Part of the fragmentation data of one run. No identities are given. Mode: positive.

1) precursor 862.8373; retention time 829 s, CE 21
- 102.128 : 100
- 184.170 : 41
- 192.191 : 33
- 197.109 : 35
- 207.218 : 33
- 261.167 : 37
- 410.250 : 35
- 418.312 : 34
- 419.924 : 33
- 782.154 : 42

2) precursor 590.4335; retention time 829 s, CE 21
- 83.998 : 13
- 102.128 : 100
- 336.887 : 14
- 590.427 : 27

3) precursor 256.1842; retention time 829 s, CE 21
- 125.107 : 1
- 194.009 : 5
- 256.184 : 100

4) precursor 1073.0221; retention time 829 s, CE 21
- 148.966 : 3
- 367.403 : 3
- 457.971 : 3
- 610.162 : 4
- 664.833 : 4
- 798.386 : 3
- 1073.021 : 100

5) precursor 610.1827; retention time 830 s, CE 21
- 73.047 : 18
- 88.959 : 11
- 102.128 : 16
- 128.902 : 11
- 141.944 : 13
- 169.960 : 9
- 239.095 : 16
- 281.052 : 10
- 299.061 : 11
- 299.306 : 13
- 303.766 : 10
- 355.070 : 98
- 357.314 : 11
- 492.021 : 10
- 497.272 : 16
- 537.528 : 12
- 564.600 : 14
- 610.184 : 100

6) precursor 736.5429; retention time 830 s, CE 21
- 131.046 : 3
- 194.160 : 4
- 196.921 : 3
- 227.249 : 3
- 229.764 : 3
- 232.874 : 3
- 386.887 : 3
- 498.811 : 3
- 551.327 : 8
- 607.390 : 17
- 663.453 : 18
- 736.542 : 100

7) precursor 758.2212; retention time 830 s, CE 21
- 149.045 : 8
- 184.073 : 4
- 221.085 : 8
- 239.095 : 4
- 278.864 : 3
- 281.050 : 16
- 299.062 : 29
- 341.018 : 7
- 355.070 : 9
- 359.029 : 19
- 415.036 : 11
- 429.088 : 18
- 503.107 : 15
- 522.004 : 3
- 538.187 : 3
- 563.310 : 3
- 758.221 : 100

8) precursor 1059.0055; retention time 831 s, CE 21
- 117.890 : 100
- 193.974 : 97
- 401.657 : 96
- 415.151 : 85

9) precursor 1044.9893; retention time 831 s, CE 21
- 147.185 : 4
- 203.172 : 4
- 292.281 : 4
- 550.840 : 3
- 588.444 : 4
- 882.545 : 4
- 1044.992 : 100

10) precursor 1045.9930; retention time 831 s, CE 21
- 163.943 : 5
- 240.824 : 5
- 300.831 : 5
- 307.878 : 5
- 574.052 : 5
- 602.435 : 5
- 661.096 : 5
- 694.402 : 5
- 1045.994 : 100

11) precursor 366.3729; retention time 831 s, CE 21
- 284.295 : 10
- 366.373 : 100

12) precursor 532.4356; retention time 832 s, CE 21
- 65.529 : 26
- 69.671 : 28
- 70.713 : 28
- 78.121 : 25
- 98.670 : 29
- 104.830 : 29
- 133.908 : 25
- 138.280 : 25
- 142.123 : 100
- 457.796 : 29

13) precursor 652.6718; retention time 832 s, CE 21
- 88.112 : 100
- 137.051 : 6
- 147.920 : 6
- 250.292 : 7
- 263.144 : 6
- 320.681 : 6
- 552.309 : 7
- 565.569 : 7
- 569.266 : 6
- 593.595 : 7
- 648.486 : 6
- 652.671 : 41

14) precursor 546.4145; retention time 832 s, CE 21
- 137.910 : 41
- 154.064 : 42
- 156.138 : 100
- 175.220 : 39
- 456.388 : 40
- 546.407 : 48

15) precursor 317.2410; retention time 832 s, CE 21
- 70.886 : 10
- 102.128 : 100
- 154.132 : 10
- 156.045 : 9
- 166.045 : 8
- 256.018 : 11

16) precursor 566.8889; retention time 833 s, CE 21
- 76.944 : 29
- 158.964 : 85
- 220.267 : 40
- 282.280 : 66
- 283.282 : 100
- 299.306 : 53
- 300.308 : 54
- 309.326 : 52
- 310.310 : 84
- 310.331 : 63
- 311.314 : 66
- 319.659 : 31
- 328.341 : 81
- 363.711 : 34
- 430.915 : 42
- 470.888 : 29
- 538.758 : 32
- 552.195 : 31

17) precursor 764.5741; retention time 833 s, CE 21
- 102.128 : 100
- 764.574 : 37

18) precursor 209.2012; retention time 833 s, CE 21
- 149.023 : 4
- 167.034 : 1
- 209.201 : 100

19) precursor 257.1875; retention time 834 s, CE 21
- 71.971 : 1
- 104.075 : 1
- 195.012 : 2
- 203.085 : 5
- 223.971 : 1
- 257.187 : 100

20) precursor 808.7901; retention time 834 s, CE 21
- 86.065 : 75
- 102.128 : 100
- 202.770 : 83
- 249.199 : 81
- 268.951 : 82
- 353.750 : 77
- 483.382 : 78
- 653.421 : 85

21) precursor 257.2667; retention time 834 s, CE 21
- 54.896 : 1
- 121.001 : 1
- 161.929 : 1
- 194.010 : 1
- 195.012 : 2
- 196.005 : 2
- 203.855 : 1
- 249.864 : 1
- 257.267 : 100

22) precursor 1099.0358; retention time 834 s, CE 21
- 254.272 : 5
- 390.911 : 5
- 489.697 : 6
- 492.511 : 6
- 494.958 : 5
- 770.473 : 6
- 796.305 : 5
- 1099.035 : 100

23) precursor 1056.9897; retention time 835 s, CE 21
- 125.939 : 5
- 198.936 : 4
- 261.934 : 4
- 347.666 : 4
- 361.406 : 3
- 442.913 : 4
- 509.682 : 4
- 600.007 : 4
- 709.966 : 5
- 1021.581 : 4
- 1056.988 : 100

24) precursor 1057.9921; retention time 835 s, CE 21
- 136.859 : 6
- 200.120 : 6
- 401.103 : 6
- 485.368 : 7
- 490.452 : 6
- 549.428 : 7
- 1057.993 : 100

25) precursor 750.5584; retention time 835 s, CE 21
- 88.112 : 100
- 750.558 : 59

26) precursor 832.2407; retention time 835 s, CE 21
- 158.965 : 8
- 207.914 : 5
- 221.084 : 10
- 281.051 : 9
- 299.062 : 22
- 355.070 : 50
- 363.016 : 5
- 415.034 : 10
- 441.251 : 5
- 550.128 : 6
- 739.157 : 6
- 781.845 : 6
- 832.239 : 100

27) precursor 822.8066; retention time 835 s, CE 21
- 140.844 : 81
- 160.134 : 95
- 254.062 : 100
- 364.918 : 94
- 685.416 : 91
- 751.888 : 81

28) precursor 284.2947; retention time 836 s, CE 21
- 284.056 : 1
- 284.295 : 100

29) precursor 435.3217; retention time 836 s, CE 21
- 53.913 : 28
- 63.970 : 31
- 71.084 : 32
- 76.100 : 27
- 94.081 : 31
- 134.080 : 28
- 217.045 : 30
- 302.304 : 32
- 353.005 : 28
- 435.326 : 100

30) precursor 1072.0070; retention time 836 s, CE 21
- 140.962 : 14
- 837.228 : 14
- 861.834 : 14
- 972.133 : 14
- 972.253 : 14
- 999.852 : 16
- 1072.006 : 100

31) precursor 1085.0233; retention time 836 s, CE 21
- 113.215 : 100
- 194.482 : 77
- 222.644 : 85
- 380.836 : 92
- 1014.096 : 82

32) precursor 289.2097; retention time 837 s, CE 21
- 55.639 : 15
- 56.460 : 12
- 81.611 : 13
- 88.112 : 100
- 95.629 : 13
- 96.358 : 14
- 99.797 : 12
- 112.365 : 13
- 130.510 : 13
- 224.063 : 15
- 278.930 : 13

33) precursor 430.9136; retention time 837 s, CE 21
- 60.081 : 7
- 64.977 : 11
- 158.964 : 100
- 202.065 : 5
- 430.915 : 20

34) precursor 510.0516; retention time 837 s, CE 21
- 56.610 : 93
- 75.018 : 96
- 76.412 : 86
- 77.671 : 86
- 84.182 : 95
- 88.724 : 76
- 108.388 : 86
- 114.423 : 100
- 138.347 : 86
- 144.848 : 98
- 291.500 : 97
- 361.279 : 97

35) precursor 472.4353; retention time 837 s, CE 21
- 60.027 : 33
- 72.048 : 35
- 102.128 : 100
- 109.949 : 33

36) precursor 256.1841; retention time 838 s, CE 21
- 125.107 : 1
- 194.009 : 5
- 256.184 : 100

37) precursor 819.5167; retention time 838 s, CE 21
- 101.855 : 60
- 107.938 : 56
- 137.898 : 62
- 142.837 : 54
- 156.175 : 100
- 252.221 : 57
- 491.229 : 58
- 673.671 : 66

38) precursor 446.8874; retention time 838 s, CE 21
- 72.951 : 28
- 149.023 : 43
- 168.144 : 28
- 174.938 : 100

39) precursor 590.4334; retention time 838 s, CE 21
- 102.128 : 100
- 238.906 : 14
- 249.129 : 15
- 590.432 : 23

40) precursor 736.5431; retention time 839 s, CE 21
- 90.040 : 3
- 96.914 : 2
- 190.197 : 3
- 334.932 : 3
- 451.180 : 3
- 495.941 : 3
- 551.328 : 12
- 607.389 : 10
- 621.796 : 3
- 625.481 : 4
- 663.452 : 13
- 665.794 : 3
- 736.542 : 100

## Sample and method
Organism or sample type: Homo sapiens; human cytomegalovirus
Acquired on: Thermo Orbitrap Exploris 240
Sample: material: cultured primary fibroblast cells; treatment: HCMV infection with phosphonoacetic acid; time: 72 hours post infection; method: positive mode, reversed phase C18; strain: primary human foreskin fibroblasts (HFF); dose: 100 ug/mL
Project: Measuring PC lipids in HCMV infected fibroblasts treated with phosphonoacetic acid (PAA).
